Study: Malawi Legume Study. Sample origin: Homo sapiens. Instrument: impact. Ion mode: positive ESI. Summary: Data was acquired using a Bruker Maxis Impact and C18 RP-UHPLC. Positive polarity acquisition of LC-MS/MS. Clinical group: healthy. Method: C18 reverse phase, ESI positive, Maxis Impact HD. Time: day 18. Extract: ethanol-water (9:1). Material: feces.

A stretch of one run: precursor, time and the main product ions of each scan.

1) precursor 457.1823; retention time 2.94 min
164.073 [11],
215.944 [4],
228.074 [7],
261.150 [4],
271.063 [4],
297.071 [4],
314.084 [8],
327.380 [4],
332.097 [100],
333.102 [28],
334.101 [6],
395.082 [4],
442.182 [4],
457.185 [11]

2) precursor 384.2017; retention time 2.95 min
201.115 [11],
239.120 [9],
258.092 [9],
259.115 [9],
260.128 [74],
261.134 [35],
265.993 [10],
311.911 [9],
314.995 [10],
323.046 [9],
343.088 [11],
369.431 [9],
382.165 [10],
384.202 [100]

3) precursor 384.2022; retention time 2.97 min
131.089 [11],
186.089 [9],
195.117 [8],
201.113 [12],
211.027 [8],
228.127 [10],
238.026 [8],
258.093 [11],
259.118 [14],
260.127 [86],
261.127 [21],
305.081 [10],
330.146 [8],
384.204 [100]

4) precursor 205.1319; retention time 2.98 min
85.027 [3],
97.030 [3],
98.976 [3],
129.104 [3],
159.116 [4],
162.013 [3],
163.006 [4],
178.119 [12],
179.034 [3],
181.032 [3],
181.983 [4],
194.071 [6],
196.137 [7],
205.134 [100]

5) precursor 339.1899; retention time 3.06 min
124.076 [5],
136.077 [4],
164.073 [13],
182.081 [28],
183.087 [3],
337.105 [100]

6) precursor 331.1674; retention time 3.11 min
113.983 [6],
149.060 [100],
150.059 [17],
151.066 [6],
151.100 [7],
157.133 [6],
203.122 [11],
239.054 [6],
240.199 [6],
244.091 [8],
270.000 [7],
315.143 [6],
317.356 [6],
329.192 [9]

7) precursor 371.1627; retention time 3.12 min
134.924 [3],
162.023 [3],
179.096 [3],
185.104 [3],
213.073 [5],
215.057 [3],
233.014 [3],
297.986 [4],
301.136 [4],
315.124 [3],
339.008 [4],
342.010 [3],
369.221 [4],
371.160 [100]

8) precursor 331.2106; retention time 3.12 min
105.032 [5],
108.083 [5],
113.059 [5],
138.068 [5],
149.059 [70],
150.062 [5],
189.933 [5],
217.071 [4],
257.103 [6],
271.017 [4],
279.146 [5],
310.132 [5],
329.194 [15],
331.211 [100]

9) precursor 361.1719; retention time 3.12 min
126.094 [9],
137.059 [6],
163.075 [8],
206.119 [6],
229.113 [7],
236.090 [6],
256.146 [6],
275.134 [6],
296.791 [6],
309.073 [9],
341.133 [6],
350.782 [11],
358.945 [7],
361.174 [100]

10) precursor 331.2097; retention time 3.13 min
105.038 [2],
134.054 [2],
149.059 [48],
160.132 [2],
181.085 [2],
230.083 [2],
254.170 [2],
279.036 [2],
291.972 [2],
305.052 [2],
313.210 [2],
329.193 [5],
329.235 [2],
331.211 [100]

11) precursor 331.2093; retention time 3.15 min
105.031 [2],
114.102 [2],
123.068 [2],
139.039 [2],
149.060 [38],
216.076 [2],
222.245 [2],
231.131 [2],
259.968 [2],
280.055 [2],
328.904 [2],
329.096 [2],
329.198 [12],
331.209 [100]

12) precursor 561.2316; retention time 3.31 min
138.096 [10],
180.102 [21],
248.135 [15],
282.128 [13],
297.077 [11],
302.146 [14],
337.110 [11],
353.209 [10],
401.666 [10],
502.172 [11],
503.203 [10],
525.028 [10],
540.015 [14],
561.235 [100]

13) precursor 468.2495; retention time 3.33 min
98.063 [10],
157.089 [10],
162.013 [10],
277.115 [11],
285.160 [29],
286.157 [15],
294.108 [10],
343.171 [32],
344.110 [12],
344.177 [76],
345.175 [16],
373.153 [12],
466.235 [10],
468.251 [100]

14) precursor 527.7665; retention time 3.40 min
180.101 [9],
270.201 [8],
275.908 [8],
325.120 [10],
383.077 [7],
414.338 [12],
417.995 [8],
425.830 [9],
444.920 [7],
453.285 [8],
463.551 [8],
484.653 [7],
489.144 [7],
527.765 [100]

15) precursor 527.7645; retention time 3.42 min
154.144 [5],
163.061 [9],
253.191 [8],
280.094 [6],
396.320 [5],
397.350 [6],
414.336 [7],
443.096 [5],
467.142 [5],
490.047 [5],
497.176 [5],
518.763 [9],
526.231 [6],
527.765 [100]

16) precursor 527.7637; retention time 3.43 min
126.128 [9],
144.137 [12],
145.047 [14],
146.053 [10],
163.049 [11],
185.140 [10],
376.332 [11],
414.319 [12],
414.347 [11],
459.113 [11],
474.224 [12],
508.281 [9],
518.776 [11],
527.763 [100]

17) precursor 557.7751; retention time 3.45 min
95.048 [11],
120.083 [10],
163.061 [12],
414.335 [15],
457.214 [23],
457.709 [14],
458.216 [10],
474.361 [14],
475.368 [10],
519.251 [10],
519.753 [12],
527.769 [62],
528.267 [39],
557.775 [100]

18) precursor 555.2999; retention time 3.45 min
85.030 [33],
127.037 [30],
163.062 [25],
163.115 [33],
295.102 [41],
303.001 [23],
331.169 [33],
457.210 [81],
457.704 [48],
474.374 [28],
527.760 [100],
527.851 [24],
528.267 [76],
528.773 [39]

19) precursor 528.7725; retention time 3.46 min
115.040 [2],
127.040 [2],
145.050 [2],
161.135 [2],
163.061 [4],
255.213 [2],
295.104 [2],
416.350 [6],
417.349 [2],
457.205 [3],
457.708 [4],
519.761 [3],
520.261 [4],
528.771 [100]

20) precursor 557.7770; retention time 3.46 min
173.130 [7],
431.098 [6],
457.211 [20],
474.359 [9],
513.252 [8],
526.730 [6],
527.768 [47],
528.271 [37],
528.760 [17],
536.764 [17],
537.248 [11],
538.255 [7],
549.269 [8],
557.776 [100]

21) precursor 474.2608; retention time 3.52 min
120.077 [5],
131.048 [7],
138.066 [5],
160.138 [5],
168.103 [9],
180.101 [100],
181.106 [12],
243.228 [5],
269.233 [5],
303.166 [15],
305.185 [25],
347.157 [5],
472.231 [18],
474.267 [28]

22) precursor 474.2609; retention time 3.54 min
180.030 [4],
180.102 [100],
181.104 [5],
201.122 [6],
228.141 [6],
285.132 [5],
299.135 [7],
303.100 [6],
305.185 [22],
347.157 [5],
405.184 [5],
471.275 [5],
472.234 [5],
474.262 [16]

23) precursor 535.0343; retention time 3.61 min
144.083 [11],
183.950 [19],
188.076 [30],
201.961 [26],
278.992 [23],
293.957 [16],
300.998 [11],
302.987 [100],
303.999 [14],
304.985 [11],
319.990 [23],
348.975 [44],
349.982 [12],
535.031 [80]

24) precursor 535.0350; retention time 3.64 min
183.948 [5],
188.037 [5],
188.074 [18],
201.961 [6],
293.958 [7],
301.990 [4],
302.987 [45],
303.991 [6],
337.102 [5],
346.981 [5],
347.971 [7],
348.975 [22],
349.980 [8],
535.038 [100]

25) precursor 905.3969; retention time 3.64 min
129.107 [5],
159.992 [5],
207.117 [5],
325.023 [5],
394.072 [5],
475.177 [5],
546.251 [5],
596.084 [8],
597.240 [6],
599.229 [9],
672.723 [5],
861.374 [5],
862.141 [5],
905.394 [100]

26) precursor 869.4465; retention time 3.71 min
180.104 [34],
202.126 [16],
239.159 [11],
275.104 [11],
291.180 [11],
320.359 [11],
337.135 [10],
338.393 [12],
440.183 [100],
620.599 [10],
643.453 [10],
661.113 [11],
784.779 [11],
869.439 [38]

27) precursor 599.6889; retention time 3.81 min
133.085 [20],
166.087 [9],
215.142 [9],
256.965 [9],
345.182 [37],
346.183 [45],
347.182 [18],
385.117 [11],
470.263 [13],
471.271 [53],
472.275 [19],
595.339 [9],
596.349 [100],
597.364 [49]

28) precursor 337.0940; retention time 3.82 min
96.082 [12],
124.074 [12],
125.084 [13],
166.091 [13],
180.098 [18],
185.872 [12],
242.099 [17],
261.143 [17],
301.053 [12],
324.141 [48],
324.653 [13],
325.151 [100],
325.652 [19],
326.150 [29]

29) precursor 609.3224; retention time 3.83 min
124.072 [9],
133.087 [12],
164.069 [9],
177.113 [7],
180.103 [100],
181.105 [12],
299.151 [6],
303.172 [66],
304.176 [7],
342.203 [6],
484.248 [7],
512.559 [7],
602.365 [7],
609.322 [18]

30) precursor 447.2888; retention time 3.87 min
83.085 [9],
121.090 [10],
140.995 [9],
160.119 [9],
194.123 [9],
222.940 [9],
261.042 [9],
281.072 [9],
325.151 [11],
338.053 [11],
359.242 [13],
390.070 [10],
445.279 [11],
447.295 [100]
